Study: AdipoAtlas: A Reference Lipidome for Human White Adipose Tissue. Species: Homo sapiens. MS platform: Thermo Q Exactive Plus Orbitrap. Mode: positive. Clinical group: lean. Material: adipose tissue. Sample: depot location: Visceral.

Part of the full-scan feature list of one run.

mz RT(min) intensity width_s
182.032 7.14 3.4e5 57
189.074 7.14 2.7e5 39
583.387 7.15 3.2e5 25
822.037 7.19 2.6e5 18
342.213 7.21 2.4e6 6
341.119 7.21 2.3e6 7
335.111 7.21 1.5e6 6
357.093 7.21 3.7e5 6
808.021 7.22 5.9e5 19
335.102 7.22 5.7e5 6
346.713 7.22 3.5e5 6
509.313 7.22 2.7e5 4
583.052 7.23 3.3e5 38
376.729 7.24 3.4e5 7
545.027 7.24 2.4e5 10
807.519 7.25 6.9e5 20
544.358 7.25 6.8e5 15
678.471 7.25 2.8e5 7
531.818 7.25 2.5e5 11
398.203 7.28 3.7e5 9
433.296 7.28 2.7e5 6
597.728 7.28 2.4e5 27
233.915 7.28 2.1e5 26
159.970 7.31 1.8e6 18
540.833 7.32 2.2e6 48
170.129 7.32 4.1e5 50
214.096 7.34 3.6e5 3
650.440 7.34 1.1e6 6
574.043 7.35 7.5e5 38
475.307 7.35 2.4e5 9
214.085 7.36 4.6e5 9
852.047 7.36 4.0e5 39
568.711 7.36 2.4e5 14
837.683 7.37 7.8e5 9
427.328 7.37 6.4e5 9
177.055 7.37 5.2e5 102
573.709 7.40 9.5e5 29
851.545 7.40 3.6e5 42
574.377 7.40 4.2e5 33
214.095 7.40 3.9e5 6
568.377 7.42 2.3e5 16
787.669 7.43 1.1e6 9
165.051 7.44 2.1e6 55
790.688 7.44 1.1e6 9
803.701 7.44 3.7e5 9
818.720 7.44 3.3e5 10
759.638 7.44 2.6e5 8
533.341 7.45 4.5e5 7
789.685 7.48 2.2e6 9
761.654 7.48 2.2e6 7
496.304 7.48 7.8e5 21
588.718 7.48 6.3e5 23
817.716 7.48 6.0e5 6
839.701 7.48 4.6e5 8
564.822 7.48 3.5e5 15
636.424 7.48 2.3e5 8
775.669 7.48 2.3e5 7
804.704 7.48 2.2e5 10
731.607 7.49 6.0e5 9
598.062 7.49 2.8e5 19
442.229 7.50 2.6e5 6
228.069 7.52 5.4e5 230
184.073 7.52 3.6e5 4
755.604 7.53 8.5e5 6
833.650 7.53 2.3e6 8
425.312 7.53 1.1e6 9
851.641 7.53 8.8e5 10
825.685 7.53 4.8e5 10
849.625 7.53 4.6e5 5
747.638 7.53 3.2e5 8
830.535 7.53 3.1e5 7
434.298 7.54 2.4e5 7
612.737 7.54 2.2e5 26
575.352 7.55 3.0e5 5
559.033 7.56 6.2e5 15
559.702 7.56 3.3e5 8
435.807 7.56 2.7e5 12
849.682 7.56 2.4e5 11
831.651 7.56 2.3e5 7
842.720 7.57 3.9e5 13
911.653 7.57 2.3e5 11
418.331 7.59 5.2e5 10
563.848 7.59 3.0e5 20
832.657 7.61 4.6e5 7
435.306 7.61 4.5e5 11
427.322 7.61 3.4e5 9
419.311 7.61 3.1e5 9
827.700 7.62 2.5e6 10
727.573 7.62 1.9e6 7
165.051 7.62 1.5e6 13
797.653 7.62 8.5e5 8
841.716 7.62 7.3e5 12
719.606 7.62 7.2e5 8
829.532 7.62 5.1e5 18
852.644 7.62 4.8e5 11
778.610 7.62 2.6e5 4
203.419 7.62 2.4e5 8
200.997 7.63 2.4e6 5
783.638 7.64 1.7e6 7
808.638 7.64 6.1e5 7
821.651 7.64 5.9e5 10
412.304 7.64 5.9e5 8
743.546 7.64 2.5e5 7
372.272 7.65 5.5e5 7
873.557 7.66 3.5e5 8
807.635 7.67 1.0e6 9
771.638 7.67 7.9e5 7
588.384 7.67 6.4e5 33
420.319 7.67 3.1e5 9
819.649 7.67 2.8e5 6
412.805 7.67 2.7e5 9
159.970 7.68 1.3e6 5
389.302 7.68 3.5e5 7
691.575 7.68 3.3e5 7
589.052 7.68 3.2e5 10
761.631 7.68 2.3e5 2
214.085 7.69 5.1e5 25
427.328 7.69 3.7e5 10
368.726 7.69 2.8e5 3
398.742 7.69 2.4e5 6
413.813 7.70 4.8e5 10
809.652 7.71 2.3e6 17
737.641 7.71 1.3e6 5
388.801 7.71 8.5e5 6
837.679 7.71 7.4e5 20
823.667 7.71 6.8e5 12
829.716 7.71 6.1e5 15
779.604 7.71 4.4e5 6
344.192 7.71 3.7e5 7
772.641 7.71 3.5e5 7
795.635 7.71 2.9e5 9
825.624 7.71 2.5e5 12
398.288 7.72 3.5e5 5
677.559 7.72 1.1e6 5
433.825 7.72 3.3e5 7
413.312 7.73 9.2e5 9
831.695 7.73 7.6e5 8
214.095 7.74 4.5e5 15
743.606 7.74 4.0e5 7
583.052 7.74 2.4e5 17
484.312 7.74 2.2e5 5
781.620 7.75 1.6e6 8
159.970 7.75 1.3e6 16
214.085 7.75 4.3e5 4
399.296 7.76 6.2e5 8
214.084 7.76 5.5e5 5
419.809 7.76 2.2e5 9
818.709 7.77 3.2e5 15
752.576 7.78 3.4e5 5
300.301 7.78 2.8e5 7
762.648 7.78 5.0e5 8
384.272 7.78 4.3e5 6
583.386 7.78 2.3e5 15
779.113 7.78 2.2e5 7
214.095 7.79 4.2e5 6
750.580 7.79 3.0e5 4
767.603 7.79 2.5e5 8
751.572 7.80 7.0e5 6
405.794 7.80 4.4e5 5
397.805 7.80 2.3e5 4
385.280 7.81 1.4e6 6
454.389 7.81 2.6e5 6
363.163 7.82 1.6e6 5
715.575 7.82 8.6e5 5
736.564 7.82 5.4e5 5
739.572 7.82 5.4e5 5
379.137 7.82 4.9e5 6
769.562 7.82 4.6e5 5
385.145 7.82 3.1e5 4
851.545 7.82 2.9e5 16
481.281 7.82 2.8e5 4
764.595 7.82 2.7e5 6
185.077 7.82 2.5e5 3
414.780 7.82 2.4e5 6
341.181 7.83 1.5e6 6
386.239 7.83 5.1e5 5
574.043 7.85 5.4e5 22
392.781 7.85 2.3e5 4
583.721 7.85 2.2e5 3
518.318 7.85 9.1e5 22
737.066 7.85 4.8e5 5
612.402 7.85 2.6e5 7
170.027 7.85 2.3e5 17
442.228 7.86 5.8e5 15
731.534 7.86 4.3e5 7
391.778 7.87 1.9e6 9
722.548 7.87 1.8e6 7
741.531 7.87 1.5e6 13
175.891 7.87 7.9e5 7
723.540 7.87 7.1e5 9
715.060 7.87 3.7e5 7
1073.832 7.87 3.6e5 4
176.142 7.87 3.2e5 8
802.547 7.87 3.1e5 8
724.054 7.87 3.1e5 5
726.057 7.87 2.6e5 4
764.052 7.87 2.6e5 8
721.540 7.87 2.5e5 8
400.764 7.88 9.5e5 8
214.095 7.89 5.1e5 15
555.354 7.89 3.4e5 7
819.515 7.89 2.2e5 8
723.050 7.90 1.6e6 7
703.607 7.90 1.3e6 5
392.279 7.90 9.2e5 8
742.535 7.90 5.3e5 12
714.560 7.90 4.4e5 7
692.568 7.90 2.8e5 5
763.550 7.90 2.4e5 9
715.540 7.90 2.3e5 5
383.789 7.91 8.5e5 9
801.543 7.91 6.4e5 9
573.708 7.91 6.1e5 17
214.085 7.91 5.4e5 11
370.257 7.91 5.3e5 7
401.266 7.91 4.2e5 7
636.497 7.91 3.4e5 6
384.770 7.91 2.2e5 5
575.844 7.92 2.2e5 5
428.374 7.93 1.9e6 5
691.566 7.93 1.5e6 6
164.128 7.93 9.0e5 10
574.377 7.93 3.1e5 11
364.257 7.93 3.0e5 6
852.046 7.93 2.9e5 16
401.762 7.93 2.9e5 9
711.541 7.94 9.5e5 7
687.545 7.94 3.2e5 6
722.589 7.94 2.9e5 6
392.781 7.94 2.4e5 4
677.551 7.97 2.5e6 6
357.249 7.97 6.8e5 6
721.586 7.97 6.4e5 7
708.532 7.97 4.1e5 5
697.526 7.98 1.5e6 7
673.528 7.98 1.1e6 6
377.762 7.98 3.6e5 6
159.970 7.98 1.5e6 4
713.500 7.98 2.6e5 6
486.255 7.99 2.5e5 6
158.013 8.00 1.7e6 7
508.377 8.01 1.6e6 5
424.342 8.01 1.0e6 6
563.347 8.01 8.7e5 18
661.528 8.01 7.5e5 6
414.358 8.01 3.4e5 5
694.517 8.01 3.2e5 5
564.822 8.01 2.2e5 16
518.819 8.02 4.7e5 21
553.831 8.03 2.3e5 18
159.970 8.04 1.4e6 2
343.234 8.04 1.2e6 6
603.394 8.04 4.9e5 14
745.481 8.04 2.2e5 6
695.019 8.04 2.2e5 8
568.340 8.05 3.6e5 7
372.733 8.05 3.1e5 5
355.758 8.05 2.9e5 6
719.570 8.06 1.9e6 6
685.469 8.06 1.1e6 7
363.747 8.06 9.3e5 6
603.059 8.06 5.0e5 17
717.555 8.06 3.1e5 7
666.486 8.06 2.2e5 5
506.361 8.07 1.8e6 6
506.325 8.08 2.7e5 28
280.954 8.08 2.7e5 50
175.985 8.09 1.1e6 33
262.982 8.09 4.4e5 66
586.835 8.09 2.7e5 17
158.013 8.10 1.5e6 8
494.361 8.10 4.0e5 5
544.340 8.10 2.2e6 9
214.084 8.10 5.0e5 17
162.969 8.10 4.8e5 32
566.323 8.10 3.1e5 5
398.327 8.11 5.6e5 7
562.328 8.12 2.8e5 5
159.970 8.13 1.4e6 6
546.354 8.14 1.4e6 6
518.302 8.16 2.5e5 6
259.114 8.16 2.2e5 23
528.394 8.17 1.2e6 6
502.327 8.17 9.0e5 6
551.382 8.17 2.5e6 6
567.356 8.17 6.7e5 5
284.177 8.17 2.9e5 5
258.110 8.18 2.4e6 23
214.085 8.18 4.4e5 6
560.312 8.18 2.9e5 6
280.092 8.19 7.3e5 16
170.129 8.19 2.7e5 91
370.296 8.20 5.2e5 6
510.356 8.21 4.2e5 6
388.218 8.22 3.8e5 7
159.970 8.23 1.5e6 16
158.973 8.23 7.0e5 35
372.311 8.23 8.3e5 6
588.718 8.24 4.9e5 15
198.989 8.24 3.3e5 210
478.330 8.24 2.3e5 4
552.402 8.24 2.2e5 6
572.371 8.26 4.3e5 6
568.340 8.27 1.9e6 6
540.331 8.27 1.2e6 21
542.322 8.27 1.0e6 6
550.387 8.27 8.9e5 6
210.059 8.27 8.3e5 128
588.384 8.27 5.4e5 18
558.296 8.27 2.4e5 6
189.074 8.27 2.2e5 12
222.005 8.28 5.2e5 117
590.322 8.28 2.9e5 6
538.387 8.28 2.4e5 6
540.833 8.30 6.6e5 20
534.296 8.30 6.6e5 5
491.210 8.30 3.9e5 8
158.013 8.30 1.5e6 6
570.356 8.30 6.8e5 7
577.367 8.30 3.2e5 7
608.848 8.30 2.9e5 11
566.322 8.31 1.6e6 5
582.296 8.31 4.1e5 5
291.647 8.31 2.5e5 4
486.255 8.32 1.3e6 7
158.013 8.33 1.3e6 4
281.663 8.33 2.3e5 8
562.327 8.34 1.1e6 6
290.668 8.35 2.7e5 6
494.325 8.36 1.0e6 7
622.340 8.36 3.4e5 6
618.403 8.36 2.3e5 5
482.325 8.36 1.0e6 6
548.372 8.36 6.5e5 8
1074.746 8.36 5.5e5 5
594.486 8.36 3.6e5 8
545.860 8.36 2.7e5 4
582.425 8.36 2.7e5 4
1067.702 8.36 2.5e5 4
407.189 8.37 1.7e6 7
430.265 8.37 6.6e5 7
429.171 8.37 4.2e5 7
617.735 8.37 3.8e5 15
1050.748 8.37 2.2e5 4
529.424 8.38 5.1e5 4
529.378 8.38 5.0e5 5
385.207 8.38 4.0e5 6
522.335 8.38 2.2e5 5
587.453 8.39 4.5e5 6
293.182 8.39 4.2e5 6
423.163 8.39 4.2e5 6
1072.730 8.40 7.2e5 5
284.177 8.40 6.7e5 7
280.655 8.40 3.0e5 6
567.356 8.41 2.0e6 7
585.360 8.41 1.1e6 49
627.368 8.41 6.1e5 6
618.069 8.41 4.0e5 16
544.851 8.41 3.8e5 5
620.324 8.41 2.8e5 7
548.875 8.41 2.6e5 5
560.312 8.42 9.1e5 7
1079.774 8.42 7.5e5 6
550.376 8.42 7.1e5 6
223.097 8.42 3.2e5 104
528.339 8.42 3.2e5 38
510.356 8.43 2.6e6 6
568.359 8.43 5.3e5 7
162.969 8.43 4.7e5 76
214.085 8.43 3.9e5 4
592.471 8.43 3.6e5 6
344.280 8.43 3.2e5 6
532.337 8.44 2.6e5 6
1070.715 8.44 2.2e5 6
158.013 8.46 1.5e6 7
159.970 8.46 1.5e6 5
496.357 8.47 2.8e5 3
558.296 8.48 9.7e5 6
210.059 8.48 8.6e5 68
1037.655 8.48 7.0e5 4
279.647 8.48 5.4e5 5
1046.714 8.48 4.0e5 4
618.308 8.48 2.5e5 5
530.281 8.48 2.4e5 6
566.455 8.48 2.2e5 6
607.373 8.49 1.3e6 47
468.309 8.49 4.3e5 6
508.340 8.49 3.9e5 7
632.410 8.49 2.6e5 5
578.331 8.49 2.4e5 6
594.308 8.49 7.9e5 6
527.314 8.49 3.2e5 5
159.970 8.50 1.3e6 2
1013.655 8.50 1.2e6 5
554.394 8.50 5.3e5 5
276.653 8.50 4.7e5 7
991.673 8.50 3.3e5 4
534.296 8.51 2.5e6 7
515.314 8.51 6.0e5 5
740.398 8.51 2.3e5 6
